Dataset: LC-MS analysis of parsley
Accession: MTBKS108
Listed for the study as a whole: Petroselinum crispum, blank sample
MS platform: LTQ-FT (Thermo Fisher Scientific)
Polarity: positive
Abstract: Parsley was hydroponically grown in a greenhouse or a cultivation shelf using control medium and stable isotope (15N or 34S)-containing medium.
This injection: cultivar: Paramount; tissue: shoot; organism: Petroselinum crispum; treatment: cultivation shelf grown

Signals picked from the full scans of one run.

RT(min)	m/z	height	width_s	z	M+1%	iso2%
94.52	327.2714	6.0e4	52	-	-	-
94.58	614.2930	4.0e4	11	-	-	-
94.64	552.8775	4.3e4	27	-	-	-
94.67	614.3226	6.1e4	20	-	-	-
94.70	477.1545	1.2e5	18	1	31	-
94.70	515.1106	5.4e4	18	1	29	-
94.76	501.3575	1.2e5	36	-	-	-
94.79	614.3081	5.8e4	22	-	-	-
94.79	691.0947	4.7e4	13	-	-	-
94.82	614.2960	4.6e4	18	-	-	-
94.85	700.4542	6.7e4	42	-	-	-
94.85	552.8843	5.1e4	17	-	-	-
94.85	698.4238	4.7e4	40	1	40	-
94.88	502.3610	4.1e4	36	1	20	-
94.91	691.0800	4.2e4	14	-	-	-
94.94	720.3806	1.2e5	42	1	20	8
94.94	614.3178	5.2e4	19	-	-	-
94.94	691.1034	4.5e4	15	-	-	-
95.00	327.2714	6.2e4	13	-	-	-
95.10	287.0914	4.8e4	10	1	24	-
95.13	635.4309	7.2e4	56	-	-	-
95.13	691.1165	4.6e4	13	-	-	-
95.23	327.2714	6.4e4	32	1	24	-
95.26	614.3154	5.5e4	15	-	-	-
95.26	552.8854	4.9e4	8	-	-	-
95.26	691.1038	4.8e4	15	-	-	-
95.31	614.3049	5.1e4	13	-	-	-
95.31	552.8762	4.7e4	10	-	-	-
95.31	691.0896	4.3e4	13	-	-	-
95.39	372.2250	8.1e4	22	-	-	-
95.42	409.1775	1.3e5	25	1	26	11
95.42	354.2144	1.0e5	21	1	15	-
95.42	614.3210	5.7e4	10	-	-	-
95.45	513.3576	4.6e4	16	1	39	-
95.45	715.4034	4.0e4	25	-	-	-
95.45	675.4108	4.0e4	14	1	42	-
95.47	763.4181	1.2e5	21	1	52	12
95.47	731.3768	9.3e4	21	1	47	9
95.50	531.3681	6.7e4	21	1	36	-
95.50	614.3330	6.2e4	14	-	-	-
95.50	552.8992	5.9e4	16	-	-	-
95.50	691.1222	5.3e4	24	-	-	-
95.50	502.6380	3.9e4	10	-	-	-
95.55	287.0913	5.3e4	13	-	-	-
95.58	552.8827	4.8e4	9	-	-	-
95.68	552.9043	4.2e4	8	-	-	-
95.70	601.4255	1.0e5	29	1	41	-
95.76	614.3216	6.0e4	20	-	-	-
95.76	691.1125	4.8e4	23	-	-	-
95.82	583.4149	1.2e5	29	1	45	13
95.85	614.3125	4.5e4	11	-	-	-
95.85	565.4041	4.1e4	32	-	-	-
95.85	691.1029	3.9e4	11	-	-	-
95.97	327.2714	6.8e4	20	-	-	-
96.03	552.9037	4.5e4	38	-	-	-
96.03	691.1187	4.5e4	16	-	-	-
96.06	686.4479	3.9e4	68	1	47	-
96.11	614.3332	5.4e4	14	-	-	-
96.17	614.3501	4.4e4	12	-	-	-
96.24	614.3443	4.7e4	12	-	-	-
96.24	552.9145	4.2e4	14	-	-	-
96.27	703.4032	4.7e4	35	-	-	-
96.34	552.8944	4.5e4	14	-	-	-
96.37	719.3774	6.4e4	37	1	40	-
96.41	796.5214	6.0e4	25	1	44	-
96.54	614.3035	5.1e4	10	-	-	-
96.54	552.8764	4.3e4	12	-	-	-
96.72	864.5265	6.0e4	17	1	53	18
96.72	847.5002	4.4e4	17	-	-	-
96.75	754.4743	5.5e4	37	1	36	-
96.86	614.3066	4.6e4	20	-	-	-
96.86	691.0914	4.2e4	16	-	-	-
96.90	839.4712	4.5e4	22	1	54	19
96.93	818.5419	1.1e5	25	1	51	15
96.93	552.8818	5.1e4	22	-	-	-
96.97	710.4479	6.7e4	20	1	40	-
96.97	614.3158	5.6e4	39	-	-	-
96.97	693.4214	4.0e4	20	1	40	-
97.01	614.3216	6.3e4	11	-	-	-
97.01	691.1052	5.2e4	51	-	-	-
97.12	1067.5743	1.0e5	34	1	7	-
97.16	473.3627	1.1e5	22	-	-	-
97.20	1066.2380	1.3e5	34	3	190	-
97.20	614.3298	6.3e4	20	-	-	-
97.20	691.1187	5.1e4	20	-	-	-
97.23	552.8990	5.4e4	22	-	-	-
97.31	847.5005	6.5e4	20	1	55	14
97.34	864.5268	1.5e5	20	1	51	16
97.38	885.4558	6.1e4	20	1	66	17
97.42	552.8825	5.7e4	16	-	-	-
97.42	691.0981	5.5e4	13	-	-	-
97.46	327.2714	8.1e4	143	-	-	-
97.46	614.3415	5.9e4	13	-	-	-
97.46	552.9083	5.0e4	18	-	-	-
97.46	940.5796	4.4e4	22	1	56	22
97.49	614.3505	4.1e4	11	-	-	-
97.60	614.3257	5.7e4	19	-	-	-
97.64	618.4288	5.6e4	47	1	46	-
97.64	552.8938	4.9e4	15	-	-	-
97.64	691.1125	4.7e4	15	-	-	-
97.74	403.2327	4.9e4	21	1	24	-
97.84	691.1011	4.7e4	17	-	-	-
97.88	817.4505	7.5e4	49	-	-	-
97.88	801.4770	5.7e4	49	1	51	-
97.91	885.4559	6.3e4	21	1	58	17
97.91	614.3329	5.6e4	29	-	-	-
97.95	803.3855	1.2e5	21	1	46	14
97.98	614.3595	5.7e4	8	-	-	-
97.98	552.9247	4.8e4	8	-	-	-
98.08	614.3359	5.9e4	31	-	-	-
98.08	691.1231	5.0e4	65	-	-	-
98.12	552.9053	4.8e4	37	-	-	-
98.15	614.3475	5.5e4	16	-	-	-
98.15	625.2659	4.5e4	22	1	42	-
98.21	552.8923	4.6e4	14	-	-	-
98.25	721.5591	4.1e4	23	1	55	18
98.28	552.9005	4.7e4	37	-	-	-
98.31	409.2738	1.2e5	25	1	31	-
98.31	614.3269	5.3e4	14	-	-	-
98.38	601.4205	4.8e4	25	-	-	-
98.44	614.3448	5.5e4	15	-	-	-
98.44	552.9115	5.1e4	15	-	-	-
98.44	709.4505	4.9e4	25	-	-	-
98.47	489.2274	8.8e4	19	1	29	-
98.47	527.1835	6.4e4	15	1	36	-
98.50	614.3218	5.9e4	14	-	-	-
98.50	552.8936	5.1e4	10	-	-	-
98.50	691.1110	5.0e4	10	-	-	-
98.60	691.1015	4.7e4	34	-	-	-
98.67	614.2999	5.0e4	16	-	-	-
98.67	552.8710	4.7e4	10	-	-	-
98.67	691.0886	4.4e4	16	-	-	-
98.74	614.3122	5.6e4	14	-	-	-
98.74	552.8822	5.1e4	8	-	-	-
98.77	665.4245	6.0e4	30	-	-	-
98.94	655.3764	1.0e5	61	-	-	-
98.98	700.4637	9.5e4	40	1	42	11
99.01	614.3446	6.6e4	12	-	-	-
99.01	552.9114	6.3e4	20	-	-	-
99.01	938.5187	5.6e4	26	1	58	21
99.04	616.4145	9.1e4	45	-	-	-
99.08	614.3166	6.2e4	8	-	-	-
99.08	552.8854	5.8e4	10	-	-	-
99.08	691.1040	5.3e4	14	-	-	-
99.08	502.6252	3.9e4	42	-	-	-
99.18	820.5582	1.1e5	25	1	52	18
99.21	582.4028	1.0e5	57	-	-	-
99.21	633.4157	6.0e4	41	-	-	-
99.21	621.3981	5.4e4	27	-	-	-
99.24	614.3333	6.5e4	21	-	-	-
99.24	552.9013	5.6e4	19	-	-	-
99.24	691.1234	5.2e4	14	-	-	-
99.33	656.3797	4.8e4	59	-	-	-
99.36	639.4027	1.1e5	61	1	47	11
99.36	796.5229	4.0e4	37	1	55	-
99.46	691.1015	5.2e4	17	-	-	-
99.49	577.3718	4.8e4	23	1	39	-
99.52	614.3090	5.6e4	19	-	-	-
99.56	614.2977	6.2e4	14	-	-	-
99.56	552.8698	5.6e4	8	-	-	-
99.56	691.0872	5.1e4	17	-	-	-
99.56	552.8755	4.6e4	18	-	-	-
99.69	597.4152	4.6e4	20	1	42	-
99.69	777.4791	4.0e4	20	1	55	-
99.69	961.4983	3.9e4	32	1	36	-
99.72	815.4355	1.1e5	24	1	46	-
99.72	799.4617	6.1e4	20	1	44	-
99.75	667.6074	4.4e4	72	-	-	-
99.86	614.3414	5.6e4	16	-	-	-
99.86	533.3454	4.5e4	29	1	33	-
100.10	614.3015	7.5e4	11	-	-	-
100.10	895.7008	6.5e4	20	1	59	22
100.10	691.0858	6.1e4	12	-	-	-
100.10	552.8727	6.1e4	14	-	-	-
100.10	565.4043	4.7e4	29	1	39	-
100.13	282.2791	5.0e4	29	1	28	-
100.16	970.6115	9.8e4	19	1	44	13
100.16	717.5247	9.7e4	232	1	52	-
100.16	391.2844	4.2e4	30	-	-	-
100.16	328.2847	4.1e4	36	-	-	-
100.19	614.3310	8.8e4	10	-	-	-
100.19	552.8975	7.8e4	9	-	-	-
100.19	789.8424	4.5e4	10	-	-	-
100.19	502.6400	4.0e4	35	-	-	-
100.30	614.3139	8.1e4	11	-	-	-
100.30	691.1000	7.0e4	13	-	-	-
100.34	720.5055	6.6e4	18	1	42	-
100.34	502.6243	4.3e4	14	-	-	-
100.37	614.2998	9.9e4	9	-	-	-
100.37	552.8709	8.8e4	18	-	-	-
100.37	691.0850	8.4e4	13	-	-	-
100.37	502.6126	5.7e4	9	-	-	-
100.37	339.1591	5.0e4	11	-	-	-
100.40	747.4086	1.0e5	22	-	-	-
100.43	601.4265	1.2e5	13	1	54	13
100.43	731.4351	6.6e4	22	1	36	-
100.43	913.7123	5.6e4	13	1	57	-
100.43	691.4422	5.5e4	22	1	51	-
100.46	662.4397	1.1e5	40	1	42	-
100.46	614.3412	9.6e4	5	-	-	-
100.46	552.9077	8.4e4	15	-	-	-
100.46	691.1315	8.0e4	9	-	-	-
100.46	789.8606	5.0e4	11	-	-	-
100.46	367.2633	4.9e4	11	1	31	-
100.46	777.4791	4.9e4	11	1	38	-
100.46	888.5485	4.3e4	13	1	63	-
100.49	799.4617	1.2e5	11	1	38	-
100.49	748.4125	4.9e4	22	-	-	-
100.49	679.5489	4.7e4	15	1	39	-
100.52	839.4721	4.6e4	15	1	57	-
100.55	614.3276	1.0e5	16	-	-	-
100.55	691.1163	8.2e4	36	-	-	-
100.55	502.6317	5.3e4	56	-	-	-
100.55	789.8425	4.9e4	34	-	-	-
100.55	1382.1815	4.4e4	36	-	-	-
100.58	651.1561	7.5e4	51	-	-	-
100.58	655.3978	3.9e4	18	-	-	-
100.61	552.8805	6.7e4	7	-	-	-
100.61	691.0950	6.6e4	9	-	-	-
100.61	581.4207	5.9e4	20	1	49	-
100.61	502.6205	4.7e4	5	-	-	-
100.64	634.4685	3.9e4	20	1	48	-
100.67	421.2012	6.3e4	13	1	33	-
100.67	759.4088	4.5e4	15	-	-	-
100.70	738.4797	1.2e5	16	1	40	-
100.73	721.4527	3.9e4	15	1	50	-
100.79	424.3060	5.1e4	12	-	-	-
100.82	407.2793	1.3e5	12	1	26	-
100.82	445.2351	5.5e4	14	1	22	-
100.85	614.3382	5.1e4	12	-	-	-
100.85	639.2824	4.1e4	15	1	30	-
100.91	552.9050	5.0e4	13	-	-	-
100.93	552.8972	8.3e4	31	-	-	-
100.93	591.3874	4.6e4	18	1	40	-
100.96	635.4316	4.9e4	12	1	59	-
100.98	895.7010	5.0e4	12	1	58	-
101.00	691.0779	5.1e4	9	-	-	-
101.00	633.4157	4.3e4	14	-	-	-
101.00	502.6078	4.0e4	12	-	-	-
101.03	655.2767	4.8e4	11	1	41	-
101.06	526.4317	4.7e4	16	-	-	-
101.08	552.8825	8.6e4	16	-	-	-
101.08	691.1001	8.2e4	18	-	-	-
101.08	502.6216	5.9e4	24	-	-	-
101.08	547.3611	5.2e4	29	1	37	-
101.08	968.5969	4.0e4	24	1	74	-
101.08	1382.1512	4.0e4	20	-	-	-
101.11	702.2141	1.1e5	35	1	40	27
101.11	614.3142	9.9e4	18	-	-	-
101.11	789.8252	4.5e4	17	-	-	-
101.14	565.4045	4.3e4	44	-	-	-
101.17	600.4182	1.3e5	15	-	-	-
101.17	280.2636	1.0e5	14	1	18	-
101.19	614.3239	9.3e4	10	-	-	-
101.19	691.1122	7.5e4	12	-	-	-
101.19	789.8383	4.5e4	12	-	-	-
101.22	502.6319	5.5e4	15	-	-	-
101.22	510.4367	4.1e4	17	-	-	-
101.28	815.4355	1.3e5	10	1	36	-
101.28	799.4623	7.7e4	10	1	31	-
101.31	502.6497	4.9e4	14	-	-	-
101.34	801.4557	1.1e5	14	1	52	-
101.34	785.4824	5.4e4	12	1	53	-
101.34	450.3217	3.9e4	10	-	-	-
101.37	614.3345	1.1e5	17	-	-	-
101.37	552.9042	8.8e4	19	-	-	-
101.37	552.9135	7.4e4	15	-	-	-
101.37	502.6412	5.3e4	15	-	-	-
101.39	375.2684	1.4e5	13	1	33	-
101.39	640.5699	5.0e4	28	-	-	-
101.42	951.8430	6.2e4	24	1	65	-
101.42	930.7146	4.1e4	12	1	52	-
101.45	639.5569	7.6e4	45	1	51	14
101.47	552.8819	9.3e4	8	-	-	-
101.47	691.0970	8.8e4	11	-	-	-
101.47	538.3653	4.3e4	16	1	29	-
101.50	1286.1701	1.2e5	22	1	95	53
101.50	614.3112	1.1e5	8	-	-	-
101.50	502.6215	6.0e4	6	-	-	-
101.50	789.8208	4.8e4	9	-	-	-
101.50	633.4158	4.3e4	22	1	46	-
101.52	635.4310	4.0e4	19	1	34	-
101.55	614.3386	6.1e4	8	-	-	-
101.55	609.2716	4.2e4	12	-	-	-
101.58	1382.1729	4.1e4	17	-	-	-
101.60	614.3249	9.6e4	24	-	-	-
101.60	552.8951	8.2e4	22	-	-	-
101.60	691.1124	8.0e4	22	-	-	-
101.60	502.6330	5.6e4	22	-	-	-
101.63	584.4186	7.3e4	28	1	24	-
101.65	580.3275	7.3e4	10	1	32	-
101.68	705.5646	1.1e5	14	-	-	-
101.71	393.2788	1.0e5	14	1	25	-
101.71	824.5528	5.9e4	19	1	45	-
101.74	796.5219	5.9e4	13	1	56	-
101.77	1088.6393	6.5e4	19	1	65	19
101.80	890.5637	1.3e5	10	1	44	-
101.80	911.4951	4.0e4	12	1	40	-
101.84	503.3348	5.5e4	21	1	35	48
101.84	762.3491	4.0e4	10	1	52	-
101.87	765.4351	8.7e4	23	1	42	-
101.87	552.9094	8.6e4	14	-	-	-
101.87	502.6458	5.5e4	14	-	-	-
101.87	789.8575	4.8e4	14	-	-	-
101.90	727.4787	8.5e4	14	1	39	-
101.90	749.4607	4.0e4	12	1	46	-
101.97	745.4899	1.3e5	16	1	56	-
101.97	785.4828	4.9e4	14	1	43	-
102.00	801.4565	8.4e4	18	1	46	-
102.04	1382.2277	4.4e4	16	-	-	-
102.04	806.5423	4.2e4	17	1	48	-
102.07	783.4667	1.1e5	17	1	49	-
102.07	614.3479	9.5e4	20	-	-	-
102.07	691.1406	8.3e4	12	-	-	-
102.07	552.9164	8.1e4	12	-	-	-
102.07	599.4310	8.0e4	19	1	42	-
102.07	581.4208	6.0e4	15	1	33	-
102.07	502.6525	5.4e4	18	-	-	-
102.07	789.8712	4.4e4	14	-	-	-
102.10	820.5580	7.6e4	26	1	43	-
102.16	619.4383	7.3e4	18	1	53	-
102.19	614.3247	7.8e4	6	-	-	-
102.19	552.8910	6.2e4	11	-	-	-
102.23	552.8973	7.8e4	9	-	-	-
102.23	691.1186	7.6e4	13	-	-	-
102.23	502.6357	5.2e4	7	-	-	-
102.29	614.3117	8.7e4	9	-	-	-
102.29	552.8823	8.4e4	12	-	-	-
102.29	502.6222	5.1e4	16	-	-	-
102.32	849.5165	9.8e4	14	1	48	16
102.32	614.3480	8.4e4	20	-	-	-
102.32	591.2512	4.9e4	11	-	-	-
102.32	751.5305	4.9e4	19	1	49	-
102.32	789.8684	4.4e4	22	-	-	-
102.35	887.4725	9.2e4	31	1	59	22
102.35	871.4980	4.2e4	32	1	59	-
102.38	822.5372	6.7e4	12	1	41	-
102.38	716.4377	5.6e4	176	1	50	-
102.46	728.4951	8.6e4	21	1	53	-
102.46	483.2535	5.0e4	13	1	38	-
102.48	614.3388	8.4e4	16	-	-	-
102.48	418.2868	6.7e4	13	1	30	-
102.48	502.6435	5.0e4	13	-	-	-
102.53	614.3214	5.6e4	11	-	-	-
102.56	552.8970	7.8e4	16	-	-	-
102.56	691.1247	7.3e4	18	-	-	-
102.56	970.6120	5.6e4	19	1	49	-
102.56	789.8540	4.8e4	29	-	-	-
102.59	799.4408	8.3e4	11	1	46	-
102.59	593.2765	7.6e4	13	1	35	-
102.59	502.6368	5.3e4	13	-	-	-
102.62	761.4846	8.7e4	11	1	62	-
102.62	614.3568	7.9e4	7	-	-	-
102.62	552.9232	6.5e4	7	-	-	-
102.62	783.4667	5.9e4	11	1	48	-
102.62	789.3870	4.4e4	13	1	40	-
102.64	459.3835	9.6e4	13	1	33	-
102.72	602.4353	4.1e4	12	1	48	-
102.75	614.3401	9.5e4	18	-	-	-
102.75	552.9052	8.8e4	29	-	-	-
102.75	502.6408	5.8e4	8	-	-	-
102.78	583.4153	1.1e5	30	-	-	-
102.78	522.3581	8.4e4	11	1	34	-
102.78	1003.6085	5.0e4	8	1	66	-
102.81	614.3130	6.0e4	10	-	-	-
102.84	552.9091	6.3e4	19	-	-	-
102.86	600.3692	4.1e4	11	1	46	-
102.89	593.2668	6.9e4	11	1	40	-
102.89	577.2931	4.0e4	8	1	39	-
102.91	691.1152	7.1e4	13	-	-	-
102.94	485.2689	8.9e4	11	1	36	-
102.94	614.3202	7.6e4	18	-	-	-
102.94	552.8848	6.4e4	18	-	-	-
102.99	920.5541	1.2e5	20	1	59	20
102.99	552.9118	6.6e4	8	-	-	-
103.05	941.4826	5.2e4	20	1	59	16
103.12	602.4348	5.3e4	10	-	-	-
103.12	700.4428	4.6e4	113	-	-	-
103.19	633.4150	6.8e4	6	1	37	-
103.22	616.4152	1.4e5	14	-	-	-
103.22	614.3162	5.3e4	14	-	-	-
103.22	623.2510	4.5e4	13	1	41	-
103.24	789.8439	4.6e4	15	-	-	-
103.26	634.4195	4.2e4	8	-	-	-
103.31	1255.8206	1.3e5	13	1	98	49
103.31	691.1055	6.2e4	17	-	-	-
103.31	1271.7922	6.0e4	13	1	95	48
103.33	633.4162	9.7e4	17	-	-	-
103.33	502.6476	4.3e4	11	-	-	-
103.36	746.5224	1.4e5	13	1	40	13
103.36	666.6048	4.1e4	8	-	-	-
103.36	751.4778	3.9e4	11	-	-	-
103.38	614.3371	1.1e5	15	-	-	-
103.38	552.9055	9.5e4	18	-	-	-
103.40	767.4515	5.4e4	14	-	-	-
103.45	691.1249	9.1e4	27	-	-	-
103.47	789.8498	5.4e4	6	-	-	-
103.47	801.4576	4.3e4	28	-	-	-
103.47	552.9129	4.3e4	18	-	-	-
103.50	614.3029	9.1e4	10	-	-	-
